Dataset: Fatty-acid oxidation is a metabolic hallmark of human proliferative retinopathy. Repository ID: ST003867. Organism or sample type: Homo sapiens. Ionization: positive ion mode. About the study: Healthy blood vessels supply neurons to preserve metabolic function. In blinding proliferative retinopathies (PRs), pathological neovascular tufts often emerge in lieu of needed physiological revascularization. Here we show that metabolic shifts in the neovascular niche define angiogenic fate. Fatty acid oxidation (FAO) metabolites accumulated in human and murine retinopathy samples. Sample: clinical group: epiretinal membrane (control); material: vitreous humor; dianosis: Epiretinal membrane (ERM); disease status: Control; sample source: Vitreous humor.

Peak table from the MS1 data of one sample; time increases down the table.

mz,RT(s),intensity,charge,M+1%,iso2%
366.012,450,1.7e5,-,-,-
505.073,450,3.1e5,1,17,-
437.086,450,2.8e5,1,14,-
641.048,450,1.3e5,-,-,-
171.103,450,1.3e5,-,-,-
228.196,450,1.2e5,-,-,-
705.949,450,1.1e5,-,-,-
182.985,451,1.7e6,-,-,-
301.111,451,9.6e5,1,9,-
286.201,451,6.9e5,1,19,-
440.172,451,5.6e5,1,16,-
102.128,451,5.3e5,-,-,-
100.076,451,4.5e5,-,-,-
573.061,451,3.7e5,1,18,-
644.134,451,2.2e5,1,29,-
508.159,451,1.9e5,-,-,-
576.147,451,1.8e5,-,-,-
239.993,451,1.1e5,-,-,-
309.161,452,5.3e5,1,13,-
448.222,452,4.8e5,1,16,-
125.130,452,1.9e5,-,-,-
79.125,452,1.9e5,-,-,-
581.111,452,1.9e5,-,-,-
652.184,452,1.9e5,1,27,-
584.197,452,1.9e5,1,19,-
516.210,452,1.7e5,1,21,-
445.136,452,1.6e5,1,18,-
513.124,452,1.6e5,-,-,-
723.258,452,1.3e5,-,-,-
377.149,452,1.9e6,1,11,-
456.272,452,1.8e5,-,-,-
151.084,452,1.4e5,-,-,-
100.112,452,1.3e5,-,-,-
178.024,452,1.2e5,-,-,-
385.199,453,3.8e5,1,10,-
510.038,453,1.6e5,-,-,-
238.088,453,1.4e5,-,-,-
317.211,453,1.1e5,-,-,-
306.075,453,1.9e6,1,7,2
340.259,453,1.1e5,2,49,-
102.128,454,1.1e6,1,6,-
148.097,454,8.7e5,1,5,3
192.061,454,3.8e5,-,-,-
138.995,454,3.1e5,-,-,-
328.035,454,1.4e5,-,-,-
114.091,455,1.5e6,-,-,-
90.977,455,1.5e6,-,-,-
141.959,455,1.3e6,-,-,-
102.091,455,1.7e5,-,-,-
171.149,456,1.6e6,-,-,-
144.982,456,8.5e5,-,-,-
226.068,456,3.0e5,-,-,-
270.978,456,1.7e5,-,-,-
136.048,456,1.5e5,-,-,-
172.094,456,1.1e5,-,-,-
250.178,456,2.0e5,1,20,-
113.964,456,2.0e5,-,-,-
202.068,457,2.7e5,-,-,-
180.990,457,1.2e5,-,-,-
159.969,457,1.7e5,-,-,-
239.149,457,1.3e5,-,-,-
73.065,458,2.1e6,-,-,-
122.924,458,2.6e5,-,-,-
446.888,458,1.6e5,-,-,-
378.900,458,1.5e5,-,-,-
242.925,458,1.0e6,-,-,-
117.091,458,9.3e5,-,-,-
141.000,458,7.0e5,-,-,-
217.107,458,6.2e5,-,-,-
106.951,458,2.2e5,-,-,-
174.938,458,2.2e5,-,-,-
266.152,458,2.1e5,1,15,-
394.874,458,1.3e5,-,-,-
106.086,459,1.9e5,-,-,-
410.848,459,1.4e5,-,-,-
193.998,459,1.3e5,-,-,-
190.912,459,1.1e6,-,-,-
258.899,459,8.8e5,1,3,14
494.809,459,1.2e5,-,-,-
208.884,460,1.0e6,-,-,-
260.186,460,7.8e5,1,14,-
298.141,460,1.6e5,-,-,-
342.861,460,1.3e5,-,-,-
181.961,461,5.5e5,1,13,-
118.123,461,4.0e5,1,7,-
277.105,461,1.3e5,-,-,-
190.912,461,1.7e6,1,2,14
173.057,461,1.1e6,1,5,7
458.770,461,1.1e6,1,7,43
542.731,461,9.4e5,1,8,49
117.091,461,7.8e5,-,-,-
442.796,461,6.8e5,1,6,37
74.060,461,6.4e5,-,-,-
526.757,461,6.0e5,1,7,44
358.834,461,5.1e5,-,-,-
374.808,461,4.6e5,-,-,-
212.852,461,3.3e5,-,-,-
426.822,461,2.2e5,-,-,-
510.783,461,2.2e5,-,-,-
210.882,461,1.8e5,-,-,-
352.816,461,1.7e5,-,-,-
610.719,461,1.5e5,-,-,-
376.807,461,1.4e5,-,-,-
268.855,461,1.4e5,-,-,-
233.079,461,1.3e5,-,-,-
174.896,461,1.1e5,-,-,-
245.115,461,1.1e5,-,-,-
294.843,462,2.9e5,-,-,-
360.833,462,1.4e5,-,-,-
79.990,462,1.4e5,-,-,-
626.692,462,1.1e5,-,-,-
102.055,463,6.0e5,-,-,-
252.045,463,1.6e5,-,-,-
126.921,463,1.6e5,-,-,-
229.120,463,1.3e5,-,-,-
165.988,463,7.3e5,-,-,-
321.131,463,1.2e5,-,-,-
114.091,464,1.4e6,-,-,-
167.074,464,1.2e6,1,6,4
179.982,464,9.1e5,1,5,12
104.071,464,4.7e5,-,-,-
265.923,464,3.8e5,-,-,-
349.884,464,3.3e5,-,-,-
363.900,464,3.0e5,-,-,-
524.371,464,2.2e5,1,32,-
562.327,464,5.7e5,1,31,9
279.939,464,3.3e5,-,-,-
333.910,464,2.5e5,-,-,-
212.842,464,1.5e5,-,-,-
74.060,465,1.2e6,1,3,-
102.055,465,8.3e5,1,5,-
88.039,465,3.8e5,-,-,-
84.081,465,2.5e5,-,-,-
205.998,465,2.5e5,-,-,-
347.926,465,2.4e5,-,-,-
180.003,465,9.0e5,1,4,7
116.107,465,1.8e5,-,-,-
88.112,466,2.4e5,-,-,-
150.014,466,1.5e5,-,-,-
317.936,466,1.4e5,-,-,-
164.029,466,1.2e5,-,-,-
331.952,466,1.1e5,-,-,-
266.139,467,2.5e5,1,15,-
560.311,467,1.9e5,1,37,-
191.164,467,1.7e5,-,-,-
301.095,467,1.2e5,-,-,-
117.091,468,1.1e6,-,-,-
217.107,468,6.6e5,-,-,-
149.023,468,6.5e5,-,-,-
136.105,468,6.4e5,-,-,-
208.133,468,3.8e5,1,11,-
115.087,468,2.7e5,-,-,-
304.102,468,2.4e5,1,9,-
150.077,468,1.9e5,-,-,-
188.068,468,1.4e5,-,-,-
150.112,469,5.6e5,1,5,-
172.094,469,1.7e5,-,-,-
104.107,469,3.2e5,-,-,-
164.128,469,1.7e5,-,-,-
137.068,469,1.2e5,-,-,-
123.055,470,3.9e5,1,7,-
534.296,470,8.3e5,1,26,8
255.097,470,2.8e5,1,14,-
301.942,471,4.3e5,-,-,-
317.915,471,2.3e5,-,-,-
86.060,471,1.5e5,-,-,-
149.993,471,1.5e6,1,3,6
496.340,471,7.1e5,1,25,4
276.996,471,2.4e5,-,-,-
360.958,471,2.3e5,-,-,-
344.984,472,8.5e5,1,7,14
285.968,472,4.5e5,-,-,-
518.322,472,2.9e5,1,30,-
388.026,472,2.2e5,-,-,-
134.019,472,1.6e6,1,3,-
329.010,472,1.2e6,1,6,5
313.036,472,6.3e5,1,8,-
372.052,472,3.6e5,1,10,-
356.078,472,2.9e5,1,12,-
261.022,472,2.4e5,-,-,-
245.049,472,1.8e5,-,-,-
160.023,473,1.2e5,-,-,-
89.060,474,2.1e6,-,-,-
141.000,474,8.5e5,-,-,-
217.107,474,6.4e5,-,-,-
269.994,474,3.0e5,-,-,-
318.191,474,1.9e5,1,16,-
304.212,474,3.9e5,1,14,-
245.053,474,2.9e5,-,-,-
162.149,475,2.8e5,-,-,-
121.105,475,1.2e5,-,-,-
84.911,475,8.4e5,-,-,-
86.909,475,3.4e5,-,-,-
159.969,475,1.7e5,-,-,-
217.107,476,5.9e5,-,-,-
100.076,477,6.0e5,1,5,-
242.925,477,4.3e5,1,4,-
241.203,477,1.5e5,2,30,-
164.920,477,1.1e5,-,-,-
134.081,478,1.2e5,-,-,-
144.982,478,9.1e5,1,5,-
132.065,478,5.0e5,1,5,-
90.977,479,2.4e5,-,-,-
226.951,479,6.2e5,1,4,-
158.964,479,2.2e5,-,-,-
223.988,479,1.1e5,-,-,-
90.091,480,1.2e6,1,4,-
146.980,480,4.1e5,1,6,-
116.107,480,3.5e5,1,6,-
110.060,480,3.1e5,1,7,-
184.037,481,1.5e5,-,-,-
244.154,481,1.6e6,1,12,-
149.023,481,6.1e5,-,-,-
217.107,481,5.7e5,-,-,-
192.999,481,5.0e5,-,-,-
208.973,481,3.2e5,-,-,-
191.040,482,2.0e6,-,-,-
134.117,482,1.5e6,-,-,-
222.988,482,1.2e6,-,-,-
177.025,482,4.6e5,-,-,-
427.079,482,3.9e5,-,-,-
185.032,482,2.8e5,-,-,-
152.032,482,2.7e5,-,-,-
443.053,482,2.2e5,-,-,-
327.015,482,1.7e5,-,-,-
413.063,482,1.3e5,-,-,-
153.100,482,1.1e5,-,-,-
180.990,482,1.1e5,-,-,-
513.127,482,8.8e5,1,12,-
529.101,482,3.5e5,1,13,-
345.076,482,3.4e5,-,-,-
168.063,482,2.8e5,-,-,-
361.049,482,1.8e5,-,-,-
595.130,482,1.5e5,-,-,-
224.986,482,1.5e5,-,-,-
114.091,483,2.1e6,1,7,-
171.149,483,1.7e6,-,-,-
131.118,483,1.7e6,1,6,-
133.061,483,1.2e6,1,5,-
167.022,483,5.6e5,-,-,-
681.178,483,3.1e5,1,16,-
87.055,483,2.4e5,-,-,-
697.151,483,1.5e5,-,-,-
154.990,483,1.2e5,-,-,-
543.116,483,2.1e6,1,17,7
375.065,483,1.4e6,1,13,-
217.107,483,5.7e5,-,-,-
559.090,483,4.2e5,1,31,13
155.043,483,4.0e5,-,-,-
391.039,483,3.4e5,1,14,15
727.141,483,1.8e5,-,-,-
110.020,483,1.3e5,-,-,-
711.167,485,8.1e5,-,-,-
696.197,485,3.6e5,-,-,-
104.107,485,1.8e5,-,-,-
200.128,485,1.5e5,-,-,-
385.021,485,1.5e5,-,-,-
241.116,485,1.1e5,-,-,-
168.006,485,8.4e5,1,4,12
537.098,485,8.1e5,-,-,-
242.022,485,6.4e5,-,-,-
193.058,485,5.0e5,-,-,-
360.094,485,4.1e5,-,-,-
553.072,485,2.4e5,-,-,-
682.159,485,2.1e5,1,21,-
331.092,485,1.8e5,-,-,-
448.094,485,1.6e5,-,-,-
377.063,485,1.4e5,-,-,-
722.125,485,1.2e5,-,-,-
703.180,485,1.2e5,-,-,-
171.076,486,1.4e6,1,8,-
148.073,486,1.0e6,1,5,-
170.055,486,7.5e5,-,-,-
369.047,486,6.7e5,1,12,-
131.047,486,5.9e5,-,-,-
337.109,486,3.6e5,-,-,-
304.175,486,2.9e5,1,14,-
186.029,486,2.8e5,-,-,-
147.279,486,2.7e5,-,-,-
169.308,486,1.8e5,-,-,-
611.168,486,1.6e5,-,-,-
146.875,486,1.5e5,-,-,-
347.065,486,7.0e5,1,8,-
106.086,486,5.8e5,-,-,-
192.044,486,4.9e5,-,-,-
85.028,486,1.5e5,-,-,-
705.149,487,1.0e6,1,30,12
102.055,487,4.0e5,-,-,-
124.037,487,3.5e5,-,-,-
129.066,487,2.9e5,-,-,-
209.012,487,2.8e5,-,-,-
166.086,487,2.4e5,-,-,-
619.155,487,1.3e5,-,-,-
721.122,487,4.0e5,-,-,-
538.101,487,1.5e5,-,-,-
203.114,487,1.3e5,-,-,-
98.512,487,1.3e5,-,-,-
529.148,487,1.3e5,-,-,-
443.117,487,1.2e5,-,-,-
76.076,488,5.1e5,-,-,-
102.128,488,2.1e5,-,-,-
689.176,488,1.7e5,-,-,-
152.029,488,1.4e5,-,-,-
521.125,488,1.3e5,-,-,-
695.193,488,1.4e6,-,-,-
712.171,488,1.6e5,-,-,-
218.125,488,1.1e5,-,-,-
83.060,489,6.7e5,-,-,-
70.065,489,2.6e5,-,-,-
532.120,489,1.7e5,2,62,-
182.985,489,1.6e6,-,-,-
528.146,489,7.2e5,-,-,-
611.168,489,1.7e5,-,-,-
268.983,489,1.7e5,-,-,-
177.025,490,1.3e5,-,-,-
173.081,490,1.8e5,-,-,-
427.079,491,2.9e5,-,-,-
254.136,491,1.9e5,-,-,-
250.178,491,1.3e5,-,-,-
160.034,491,7.5e5,1,6,-
496.137,491,3.8e5,1,20,-
328.086,491,2.4e5,-,-,-
117.074,492,1.2e6,1,7,-
327.015,492,1.4e5,-,-,-
176.008,492,1.3e5,-,-,-
183.988,493,1.1e5,-,-,-
171.149,494,1.6e6,-,-,-
182.985,495,1.8e6,-,-,-
141.959,495,1.4e6,1,2,-
125.986,495,4.8e5,-,-,-
239.111,495,1.4e5,-,-,-
89.060,495,1.9e6,-,-,-
124.087,495,1.7e6,-,-,-
217.107,495,6.4e5,-,-,-
138.995,495,2.5e5,-,-,-
113.964,495,2.0e5,-,-,-
149.023,496,6.5e5,1,10,-
217.129,496,3.9e5,1,14,-
242.925,496,1.1e5,-,-,-
129.052,496,1.1e5,-,-,-
226.951,497,3.8e5,-,-,-
290.160,497,3.2e5,1,15,-
290.034,497,1.4e5,-,-,-
203.139,497,1.9e6,1,9,-
83.060,497,6.0e5,1,5,-
186.106,497,5.8e5,1,7,-
274.060,497,2.5e5,1,12,-
481.166,497,2.0e5,1,21,-
180.990,497,1.3e5,-,-,-
274.086,498,3.0e5,1,11,-
90.977,498,1.8e5,-,-,-
186.112,499,2.1e6,1,10,-
132.077,499,1.6e6,-,-,-
136.048,499,3.0e5,-,-,-
214.092,499,2.3e5,1,16,-
135.103,499,2.3e5,-,-,-
73.065,500,2.0e6,-,-,-
130.050,500,1.0e6,-,-,-
141.000,500,8.5e5,-,-,-
117.091,500,8.1e5,-,-,-
152.022,500,4.7e5,-,-,-
171.149,500,1.7e6,-,-,-
137.071,500,1.6e6,-,-,-
158.964,500,1.6e5,-,-,-
165.114,500,1.4e5,-,-,-
176.041,501,1.0e6,-,-,-
247.172,501,1.1e5,-,-,-
133.074,502,1.5e6,1,4,-
217.107,502,5.5e5,-,-,-
192.014,502,2.8e5,-,-,-
312.015,502,1.5e5,-,-,-
176.041,502,1.7e6,-,-,-
114.066,502,1.3e6,1,5,-
276.181,502,4.1e5,1,18,-
155.056,502,2.6e5,-,-,-
460.161,502,1.1e5,-,-,-
307.110,503,1.3e6,1,9,-
263.146,503,1.2e6,1,11,-
152.022,503,9.9e5,-,-,-
416.198,503,5.6e5,1,12,-
438.179,503,3.8e5,-,-,-
329.092,503,3.7e5,-,-,-
177.075,503,1.4e5,-,-,-
341.048,503,1.2e5,-,-,-
137.045,503,1.7e5,-,-,-
230.139,503,1.3e5,-,-,-
89.060,504,1.6e6,-,-,-
184.985,504,1.6e6,-,-,-
132.080,504,6.3e5,-,-,-
248.164,504,5.2e5,-,-,-
220.067,504,3.4e5,-,-,-
132.081,504,2.6e5,-,-,-
113.071,504,1.4e5,-,-,-
176.103,505,1.7e6,1,6,-
114.066,505,1.5e6,-,-,-
105.104,505,4.7e5,-,-,-
160.023,505,1.5e5,-,-,-
159.076,505,1.7e6,1,7,-
198.085,505,6.5e5,-,-,-
139.988,506,1.1e6,-,-,-
